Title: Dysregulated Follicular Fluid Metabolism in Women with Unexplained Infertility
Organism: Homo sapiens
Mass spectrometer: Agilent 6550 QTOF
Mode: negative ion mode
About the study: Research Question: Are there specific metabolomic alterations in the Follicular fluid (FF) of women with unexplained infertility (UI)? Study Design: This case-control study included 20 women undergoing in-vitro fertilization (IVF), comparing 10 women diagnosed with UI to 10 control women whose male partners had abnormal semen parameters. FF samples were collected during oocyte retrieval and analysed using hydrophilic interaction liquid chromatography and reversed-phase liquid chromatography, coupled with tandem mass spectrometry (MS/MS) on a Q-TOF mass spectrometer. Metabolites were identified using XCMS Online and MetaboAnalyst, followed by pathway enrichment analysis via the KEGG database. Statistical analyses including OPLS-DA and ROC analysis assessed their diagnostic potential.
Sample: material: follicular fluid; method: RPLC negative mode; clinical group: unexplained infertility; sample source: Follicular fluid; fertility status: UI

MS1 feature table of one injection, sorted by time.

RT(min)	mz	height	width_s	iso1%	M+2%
8.35	607.011	3.1e3	183	-	-
8.35	446.994	3.1e3	82	-	-
8.35	515.002	3.0e3	73	-	-
8.35	527.005	3.0e3	203	-	-
8.35	483.001	2.9e3	139	-	-
8.35	517.002	2.9e3	232	-	-
8.35	627.016	2.8e3	199	-	-
8.35	460.998	2.8e3	165	-	-
8.35	557.008	2.6e3	197	-	-
8.35	639.013	2.5e3	154	-	-
8.35	574.323	2.3e3	20	-	-
8.35	671.020	2.3e3	99	-	-
8.35	675.021	2.2e3	92	-	-
8.35	286.992	2.0e3	209	-	-
8.35	644.202	1.8e3	32	-	-
8.35	230.991	1.7e3	48	-	-
8.35	470.291	1.6e3	20	-	-
8.35	351.162	1.6e3	28	-	-
8.35	306.992	1.6e3	95	-	-
8.35	299.012	1.6e3	28	-	-
8.35	236.991	1.5e3	32	-	-
8.35	646.203	1.3e3	16	-	-
8.35	258.989	1.3e3	29	-	-
8.35	221.847	1.3e3	35	-	-
8.35	262.997	1.2e3	40	-	-
8.35	152.995	1.2e3	95	-	-
8.35	257.002	1.2e3	34	-	-
8.35	206.989	1.0e3	118	-	-
8.43	579.011	3.6e3	91	-	-
8.43	494.998	3.6e3	40	-	-
8.43	547.005	3.3e3	78	-	-
8.43	531.002	3.3e3	54	-	-
8.43	331.224	3.3e3	36	-	-
8.43	507.001	3.1e3	140	-	-
8.43	487.005	3.1e3	171	-	-
8.43	629.015	3.1e3	201	-	-
8.43	559.009	3.0e3	154	-	-
8.43	511.004	3.0e3	127	-	-
8.43	561.008	3.0e3	149	-	-
8.43	479.000	2.9e3	124	-	-
8.43	448.995	2.9e3	78	-	-
8.43	571.009	2.9e3	235	-	-
8.43	633.016	2.8e3	187	-	-
8.43	969.591	2.7e3	17	-	-
8.43	487.313	2.5e3	21	-	-
8.43	410.997	2.3e3	153	-	-
8.43	697.023	2.1e3	68	-	-
8.43	586.314	1.9e3	24	-	-
8.43	300.995	1.9e3	71	-	-
8.43	536.235	1.9e3	22	-	-
8.43	154.992	1.5e3	118	-	-
8.43	274.994	1.5e3	192	-	-
8.43	288.996	1.3e3	69	-	-
8.43	212.997	1.2e3	127	-	-
8.49	573.008	3.1e3	174	-	-
8.49	616.256	3.0e3	23	-	-
8.49	666.197	2.9e3	21	-	-
8.49	664.199	2.9e3	21	-	-
8.49	553.006	2.8e3	170	-	-
8.49	343.226	2.6e3	48	-	-
8.49	539.004	2.6e3	156	-	-
8.49	679.018	2.5e3	140	-	-
8.49	665.017	2.4e3	170	-	-
8.49	672.214	2.4e3	20	-	-
8.49	670.215	2.3e3	16	-	-
8.49	661.020	2.3e3	120	-	-
8.49	330.990	2.0e3	105	-	-
8.49	268.990	1.8e3	60	-	-
8.49	510.237	1.7e3	23	-	-
8.49	411.246	1.7e3	50	-	-
8.49	709.027	1.6e3	77	-	-
8.49	241.215	1.5e3	20	-	-
8.49	713.028	1.5e3	73	-	-
8.49	250.995	1.5e3	172	-	-
8.49	437.231	1.5e3	35	-	-
8.49	888.498	1.4e3	16	-	-
8.49	294.991	1.3e3	29	-	-
8.49	166.993	1.2e3	199	-	-
8.49	200.998	1.0e3	108	-	-
8.57	581.009	3.3e3	148	-	-
8.57	623.013	2.7e3	196	-	-
8.57	589.010	2.7e3	220	-	-
8.57	653.015	2.5e3	91	-	-
8.57	635.013	2.2e3	200	-	-
8.57	687.022	2.0e3	75	-	-
8.57	495.277	1.7e3	56	-	-
8.57	886.486	1.6e3	19	-	-
8.57	407.280	1.3e3	40	-	-
8.62	622.289	2.0e3	19	-	-
8.62	224.996	1.4e3	149	-	-
8.62	190.993	1.3e3	116	-	-
8.62	737.034	1.2e3	29	-	-
8.70	357.218	3.2e3	28	-	-
8.70	443.306	2.9e3	23	-	-
8.70	565.008	2.8e3	123	-	-
8.70	543.304	1.8e3	15	-	-
8.70	864.502	1.5e3	39	-	-
8.70	844.514	1.4e3	31	-	-
8.74	492.308	2.8e3	31	-	-
8.74	333.219	2.6e3	31	-	-
